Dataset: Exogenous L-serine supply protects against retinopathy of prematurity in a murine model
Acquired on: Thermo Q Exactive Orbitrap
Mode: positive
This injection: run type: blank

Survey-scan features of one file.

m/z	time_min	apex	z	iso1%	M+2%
142.0496	5.56	7.4e3	-	-	-
95.0243	5.56	6.7e3	-	-	-
133.0313	5.56	6.6e3	-	-	-
302.8200	5.56	6.1e3	-	-	-
131.1176	5.58	1.1e4	-	-	-
275.9461	5.58	9.8e3	-	-	-
90.0376	5.58	8.8e3	-	-	-
179.1060	5.58	7.3e3	-	-	-
252.1252	5.58	7.3e3	-	-	-
171.0999	5.58	6.5e3	-	-	-
127.0612	5.58	6.0e3	-	-	-
126.0548	5.60	1.3e4	-	-	-
161.0197	5.60	1.0e4	-	-	-
105.9535	5.62	5.3e4	-	-	-
241.9785	5.64	4.0e4	-	-	-
152.9479	5.64	7.2e3	-	-	-
131.0700	5.64	6.6e3	-	-	-
123.1167	5.64	6.2e3	-	-	-
239.1744	5.67	4.0e4	-	-	-
355.9329	5.67	6.4e3	-	-	-
151.9581	5.67	6.4e3	-	-	-
146.9483	5.69	1.4e4	-	-	-
182.0806	5.71	9.0e3	-	-	-
388.3409	5.71	7.8e3	-	-	-
102.0664	5.71	6.6e3	-	-	-
73.0653	5.71	6.5e3	-	-	-
276.1795	5.71	6.2e3	-	-	-
159.1123	5.73	2.8e4	-	-	-
144.9497	5.76	3.5e4	-	-	-
146.9472	5.76	1.6e4	-	-	-
210.0786	5.78	1.2e4	-	-	-
474.8922	5.78	8.7e3	-	-	-
515.4115	5.78	7.6e3	-	-	-
137.0957	5.78	6.7e3	-	-	-
259.1220	5.78	6.7e3	-	-	-
173.1279	5.78	6.3e3	-	-	-
279.2308	5.78	6.1e3	-	-	-
144.9506	5.82	3.4e4	-	-	-
241.0124	5.82	7.5e3	-	-	-
253.1272	5.84	1.0e4	-	-	-
399.3457	5.84	7.4e3	-	-	-
421.3339	5.89	7.9e3	-	-	-
273.0390	5.89	7.8e3	-	-	-
134.0809	5.91	5.0e4	-	-	-
187.9985	5.91	8.1e3	-	-	-
150.0262	5.91	6.7e3	-	-	-
274.2730	5.91	6.1e3	-	-	-
236.9154	5.93	2.6e4	-	-	-
345.0963	5.93	8.0e3	-	-	-
155.1062	5.93	6.5e3	-	-	-
241.1036	5.95	4.2e4	-	-	-
85.0513	5.95	1.7e4	-	-	-
165.0905	5.95	1.2e4	-	-	-
69.0453	5.95	7.0e3	-	-	-
200.0729	5.95	6.5e3	-	-	-
105.0700	5.95	6.4e3	-	-	-
183.1010	5.97	4.6e4	1	14	-
224.0440	5.97	8.5e3	-	-	-
134.0267	5.97	7.7e3	-	-	-
150.0545	5.97	6.3e3	-	-	-
350.0743	5.97	6.0e3	-	-	-
231.0651	5.97	6.0e3	-	-	-
244.0919	6.00	7.2e3	-	-	-
257.0775	6.00	6.8e3	-	-	-
151.0975	6.00	6.8e3	-	-	-
78.9561	6.00	6.2e3	-	-	-
180.1012	6.02	7.8e3	-	-	-
212.1637	6.02	6.3e3	-	-	-
269.1000	6.04	1.1e4	-	-	-
124.0392	6.06	4.3e4	-	-	-
144.9495	6.11	3.1e4	-	-	-
137.0648	6.11	1.3e4	-	-	-
132.0765	6.11	6.7e3	-	-	-
146.9469	6.13	1.4e4	-	-	-
123.0803	6.15	7.1e3	-	-	-
118.0662	6.19	2.6e4	-	-	-
750.5604	6.19	2.1e4	-	-	-
183.1931	6.19	1.5e4	-	-	-
145.0139	6.24	3.3e4	-	-	-
209.1012	6.24	1.5e4	-	-	-
138.1274	6.24	9.8e3	-	-	-
229.1539	6.24	6.7e3	-	-	-
412.8887	6.24	6.5e3	-	-	-
183.0757	6.26	1.2e4	-	-	-
387.1354	6.26	9.0e3	-	-	-
276.1067	6.26	6.6e3	-	-	-
323.1620	6.26	6.5e3	-	-	-
214.2521	6.28	6.2e3	-	-	-
282.0508	6.30	7.0e3	-	-	-
102.0664	6.33	3.3e4	-	-	-
175.0973	6.33	6.9e3	-	-	-
87.0921	6.33	6.4e3	-	-	-
114.0550	6.35	3.9e4	-	-	-
145.0131	6.35	3.6e4	-	-	-
447.3948	6.35	7.6e3	-	-	-
359.0243	6.35	7.6e3	-	-	-
311.2611	6.35	6.2e3	-	-	-
243.0830	6.37	1.3e4	-	-	-
78.3696	6.37	6.8e3	-	-	-
122.0600	6.37	6.0e3	-	-	-
137.0819	6.39	4.2e4	-	-	-
151.0975	6.39	2.0e4	-	-	-
99.0668	6.39	1.6e4	-	-	-
165.0766	6.39	1.3e4	-	-	-
150.0657	6.39	9.2e3	-	-	-
164.0921	6.39	8.5e3	-	-	-
139.0611	6.39	8.2e3	-	-	-
164.0814	6.39	7.8e3	-	-	-
120.0556	6.39	7.8e3	-	-	-
187.0033	6.39	7.6e3	-	-	-
174.1119	6.39	7.3e3	-	-	-
83.0860	6.44	7.5e3	-	-	-
283.0441	6.46	7.8e3	-	-	-
399.3455	6.46	7.1e3	-	-	-
215.1569	6.46	6.2e3	-	-	-
105.0700	6.46	6.2e3	-	-	-
108.0809	6.46	6.2e3	-	-	-
157.0854	6.46	6.1e3	-	-	-
74.0854	6.48	9.6e3	-	-	-
152.1065	6.48	6.9e3	-	-	-
114.0693	6.48	6.8e3	-	-	-
198.1845	6.48	6.3e3	-	-	-
160.9008	6.48	6.2e3	-	-	-
144.1380	6.48	6.0e3	-	-	-
146.9476	6.50	1.7e4	-	-	-
315.2995	6.50	1.1e4	-	-	-
259.1220	6.50	8.2e3	-	-	-
258.9747	6.50	7.4e3	-	-	-
259.1895	6.50	6.1e3	-	-	-
87.0557	6.53	4.7e4	-	-	-
89.0713	6.53	3.8e4	-	-	-
89.0350	6.53	3.7e4	-	-	-
128.0817	6.53	2.6e4	-	-	-
131.0813	6.53	2.2e4	-	-	-
116.0818	6.53	2.2e4	-	-	-
141.0767	6.53	1.8e4	-	-	-
115.0502	6.53	1.2e4	-	-	-
132.0764	6.53	1.2e4	-	-	-
172.0711	6.53	1.1e4	-	-	-
309.2259	6.53	6.0e3	-	-	-
84.7710	6.57	7.0e3	-	-	-
196.8836	6.64	7.9e3	-	-	-
130.1315	6.67	3.3e4	-	-	-
130.1853	6.69	4.0e4	-	-	-
118.0319	6.69	8.1e3	-	-	-
345.0965	6.69	7.8e3	-	-	-
73.0653	6.69	7.0e3	-	-	-
84.7712	6.69	6.7e3	-	-	-
130.1860	6.78	3.8e4	-	-	-
331.0629	6.80	1.4e4	-	-	-
166.0718	6.80	7.2e3	-	-	-
150.0545	6.82	9.8e3	-	-	-
216.0345	6.82	6.6e3	-	-	-
139.0750	6.84	6.1e3	-	-	-
182.1018	6.86	9.0e3	-	-	-
209.1528	6.86	6.0e3	-	-	-
149.0916	6.89	3.0e4	-	-	-
142.0860	6.89	2.1e4	-	-	-
132.0653	6.89	2.1e4	-	-	-
129.0544	6.89	6.7e3	-	-	-
351.0702	6.89	6.0e3	-	-	-
215.1569	6.89	6.0e3	-	-	-
116.0819	6.91	5.2e4	-	-	-
115.0866	6.91	4.4e4	-	-	-
89.0350	6.91	4.0e4	-	-	-
156.0762	6.91	3.9e4	-	-	-
144.9504	6.91	3.9e4	-	-	-
131.0813	6.91	3.7e4	-	-	-
170.0919	6.91	3.5e4	-	-	-
154.0969	6.91	3.5e4	-	-	-
103.0868	6.91	3.3e4	-	-	-
99.0668	6.91	3.2e4	-	-	-
123.0664	6.91	3.0e4	-	-	-
145.0967	6.91	2.5e4	-	-	-
132.0765	6.91	2.5e4	-	-	-
153.0765	6.91	2.3e4	-	-	-
115.0502	6.91	2.1e4	-	-	-
143.0812	6.91	1.9e4	-	-	-
174.0867	6.91	1.6e4	-	-	-
147.0759	6.91	1.6e4	-	-	-
146.9478	6.91	1.6e4	-	-	-
69.0453	6.91	1.4e4	-	-	-
141.1019	6.91	1.2e4	-	-	-
751.5641	6.91	1.0e4	-	-	-
103.0392	6.91	7.2e3	-	-	-
244.0919	6.91	6.3e3	-	-	-
135.0875	6.93	8.2e3	-	-	-
166.0493	6.93	7.3e3	-	-	-
250.9868	6.98	5.2e4	-	-	-
307.0265	6.98	4.0e4	-	-	-
365.0473	6.98	2.6e4	-	-	-
133.0757	6.98	7.2e3	-	-	-
184.0598	6.98	6.1e3	-	-	-
263.0368	7.00	5.2e4	-	-	-
97.0650	7.00	9.5e3	-	-	-
469.9370	7.00	7.1e3	-	-	-
139.0750	7.00	6.2e3	-	-	-
631.8023	7.02	6.7e3	-	-	-
156.0763	7.04	5.2e4	-	-	-
136.0866	7.04	4.5e4	-	-	-
170.0918	7.04	3.9e4	-	-	-
123.0664	7.04	3.8e4	-	-	-
153.0766	7.04	3.7e4	-	-	-
99.0668	7.04	3.6e4	-	-	-
131.0813	7.04	3.2e4	-	-	-
149.0818	7.04	3.2e4	-	-	-
141.0655	7.04	2.9e4	-	-	-
96.0559	7.04	2.9e4	-	-	-
129.0657	7.04	2.7e4	-	-	-
195.0869	7.04	2.6e4	-	-	-
163.0973	7.04	2.4e4	-	-	-
165.0758	7.04	2.3e4	-	-	-
193.1077	7.04	2.2e4	-	-	-
100.0396	7.04	2.2e4	-	-	-
168.1125	7.04	2.1e4	-	-	-
139.0863	7.04	2.1e4	-	-	-
134.0710	7.04	1.9e4	-	-	-
148.0864	7.04	1.8e4	-	-	-
150.0657	7.04	1.7e4	-	-	-
161.0916	7.04	1.6e4	-	-	-
128.0453	7.04	1.3e4	-	-	-
126.0773	7.04	1.2e4	-	-	-
135.0663	7.04	1.2e4	-	-	-
208.1173	7.04	1.1e4	-	-	-
187.0032	7.04	9.7e3	-	-	-
166.0718	7.04	7.6e3	-	-	-
88.4714	7.04	6.4e3	-	-	-
225.1953	7.04	6.2e3	-	-	-
175.0011	7.06	8.1e3	-	-	-
134.1172	7.06	7.2e3	-	-	-
159.0272	7.11	3.3e4	-	-	-
230.0528	7.11	2.5e4	-	-	-
140.0338	7.11	9.3e3	-	-	-
78.3694	7.11	7.4e3	-	-	-
145.0138	7.13	3.8e4	-	-	-
183.0757	7.13	1.2e4	-	-	-
211.0705	7.15	2.1e4	-	-	-
133.1049	7.15	7.0e3	-	-	-
412.8888	7.15	6.4e3	-	-	-
144.1016	7.17	7.1e3	-	-	-
316.2835	7.17	6.4e3	-	-	-
264.0362	7.17	6.3e3	-	-	-
187.1434	7.17	6.0e3	-	-	-
150.0776	7.20	7.8e3	-	-	-
251.0628	7.20	6.8e3	-	-	-
78.3688	7.22	7.7e3	-	-	-
204.0429	7.24	1.6e4	-	-	-
124.1119	7.24	7.5e3	-	-	-
326.8426	7.26	1.1e4	-	-	-
387.1354	7.26	7.9e3	-	-	-
145.0130	7.29	3.8e4	-	-	-
103.0544	7.31	2.4e4	-	-	-
200.0577	7.31	1.5e4	-	-	-
142.0496	7.31	9.2e3	-	-	-
175.1096	7.31	7.2e3	-	-	-
167.0365	7.31	6.4e3	-	-	-
127.1228	7.31	5.9e3	-	-	-
209.0525	7.35	6.8e3	-	-	-
242.1045	7.38	1.0e4	-	-	-
225.0936	7.38	7.5e3	-	-	-
187.0707	7.40	2.5e4	-	-	-
231.0463	7.40	1.4e4	-	-	-
231.0650	7.40	7.7e3	-	-	-
235.0599	7.42	3.6e4	-	-	-
316.9776	7.42	2.0e4	-	-	-
219.8984	7.42	1.7e4	-	-	-
213.0725	7.42	8.8e3	-	-	-
120.0655	7.42	7.9e3	-	-	-
101.0600	7.44	2.8e4	-	-	-
71.0497	7.44	1.6e4	-	-	-
323.0003	7.44	1.5e4	-	-	-
279.0860	7.44	1.2e4	-	-	-
166.0493	7.44	6.7e3	-	-	-
221.0832	7.44	6.3e3	-	-	-
135.0663	7.44	6.2e3	-	-	-
159.0623	7.46	4.7e4	-	-	-
144.9497	7.46	3.7e4	-	-	-
83.0496	7.46	2.1e4	-	-	-
122.0564	7.46	1.6e4	-	-	-
371.1615	7.46	1.3e4	-	-	-
224.1637	7.46	6.6e3	-	-	-
129.0544	7.51	7.6e3	-	-	-
119.0703	7.53	2.9e4	-	-	-
177.0572	7.55	6.2e3	-	-	-
144.9507	7.58	3.1e4	-	-	-
127.0751	7.58	6.8e3	-	-	-
244.1898	7.58	6.2e3	-	-	-
189.0726	7.60	3.8e4	-	-	-
227.0112	7.60	1.6e4	-	-	-
228.0970	7.60	1.4e4	-	-	-
78.3687	7.60	7.2e3	-	-	-
105.9535	7.62	5.4e4	-	-	-
159.0467	7.62	9.9e3	-	-	-
167.0909	7.62	7.1e3	-	-	-
84.0448	7.64	5.0e4	-	-	-
78.9847	7.64	6.0e3	-	-	-
145.0139	7.67	3.7e4	-	-	-
113.0540	7.67	1.1e4	-	-	-
138.0425	7.67	1.1e4	-	-	-
150.0262	7.67	7.4e3	-	-	-
127.0725	7.71	5.3e4	-	-	-
146.9477	7.71	1.8e4	-	-	-
204.1224	7.71	7.6e3	-	-	-
276.1068	7.71	6.6e3	-	-	-
83.0860	7.71	6.6e3	-	-	-
159.0272	7.73	1.4e4	-	-	-
131.0530	7.73	7.7e3	-	-	-
172.1326	7.73	6.2e3	-	-	-
134.1172	7.73	6.2e3	-	-	-
433.3301	7.75	8.4e3	-	-	-
168.0287	7.75	6.6e3	-	-	-
184.0598	7.75	6.3e3	-	-	-
155.1538	7.78	3.9e4	-	-	-
206.0240	7.78	2.9e4	-	-	-
230.0490	7.78	1.9e4	-	-	-
164.1357	7.78	6.7e3	-	-	-
263.1091	7.82	1.2e4	-	-	-
160.0963	7.82	9.0e3	-	-	-
241.1272	7.85	7.7e3	-	-	-
238.9136	7.87	6.0e3	-	-	-
145.0131	7.89	3.9e4	-	-	-
122.1052	7.89	1.2e4	-	-	-
144.0652	7.89	1.1e4	-	-	-
163.0384	7.89	1.1e4	-	-	-
105.0700	7.94	6.5e3	-	-	-
105.9535	7.96	5.3e4	-	-	-
112.0951	7.96	7.3e3	-	-	-
172.1690	7.96	7.2e3	-	-	-
145.0138	7.98	3.5e4	-	-	-
122.1060	7.98	1.1e4	-	-	-
247.1656	7.98	1.0e4	-	-	-
129.0544	7.98	7.2e3	-	-	-
474.8924	7.98	7.2e3	-	-	-
196.8836	7.98	6.3e3	-	-	-
252.9962	7.98	6.1e3	-	-	-
187.1071	7.98	6.1e3	-	-	-
332.9514	8.01	9.1e3	-	-	-
286.0407	8.01	6.8e3	-	-	-
167.0251	8.01	6.8e3	-	-	-
343.1304	8.03	6.8e3	-	-	-
95.0607	8.05	5.3e4	-	-	-
136.0866	8.05	4.8e4	-	-	-
154.0970	8.05	4.2e4	-	-	-
141.1383	8.05	4.2e4	-	-	-
169.0717	8.05	4.0e4	-	-	-
151.0967	8.05	3.6e4	-	-	-
100.0508	8.05	3.4e4	-	-	-
138.0659	8.05	3.3e4	-	-	-
156.0763	8.05	3.0e4	-	-	-
123.0664	8.05	2.9e4	-	-	-
149.0817	8.05	2.7e4	-	-	-
128.0817	8.05	2.7e4	-	-	-
170.0918	8.05	2.5e4	-	-	-
108.0558	8.05	2.4e4	-	-	-
193.1078	8.05	2.1e4	-	-	-
134.0710	8.05	2.0e4	-	-	-
146.0920	8.05	1.8e4	-	-	-
168.1126	8.05	1.6e4	-	-	-
111.0666	8.05	1.4e4	-	-	-
184.1075	8.05	1.4e4	-	-	-
116.1070	8.05	1.3e4	-	-	-
113.0459	8.05	1.2e4	-	-	-
116.0818	8.05	1.0e4	-	-	-
107.0606	8.05	9.1e3	-	-	-
124.1119	8.05	8.4e3	-	-	-
416.3722	8.05	8.0e3	-	-	-
103.0868	8.05	7.8e3	-	-	-
133.0758	8.05	7.5e3	-	-	-
258.9747	8.05	7.3e3	-	-	-
141.1020	8.05	7.1e3	-	-	-
144.1380	8.05	6.7e3	-	-	-
153.0654	8.05	6.3e3	-	-	-
168.0290	8.05	6.0e3	-	-	-
133.1050	8.08	1.4e4	-	-	-
92.1106	8.08	1.1e4	-	-	-
139.1187	8.10	2.2e4	-	-	-
279.1005	8.10	7.3e3	-	-	-
293.0621	8.10	7.1e3	-	-	-
127.1228	8.10	6.7e3	-	-	-
146.9474	8.12	1.7e4	-	-	-
169.1329	8.12	8.3e3	-	-	-
231.0651	8.12	7.2e3	-	-	-
84.7712	8.12	7.1e3	-	-	-
259.1220	8.12	6.3e3	-	-	-
191.1100	8.14	1.6e4	-	-	-
137.0682	8.14	1.1e4	-	-	-
179.1061	8.14	6.1e3	-	-	-
115.0866	8.16	5.0e4	-	-	-
140.9587	8.16	8.2e3	-	-	-
114.1117	8.16	6.7e3	-	-	-
323.1622	8.16	6.2e3	-	-	-
187.1435	8.16	6.1e3	-	-	-
78.3686	8.19	6.7e3	-	-	-
218.1380	8.19	6.1e3	-	-	-
144.9503	8.21	3.8e4	-	-	-
267.1078	8.21	1.9e4	-	-	-
324.8445	8.23	2.1e4	-	-	-
135.1165	8.23	7.7e3	-	-	-
225.1953	8.23	6.5e3	-	-	-
198.1845	8.23	6.0e3	-	-	-
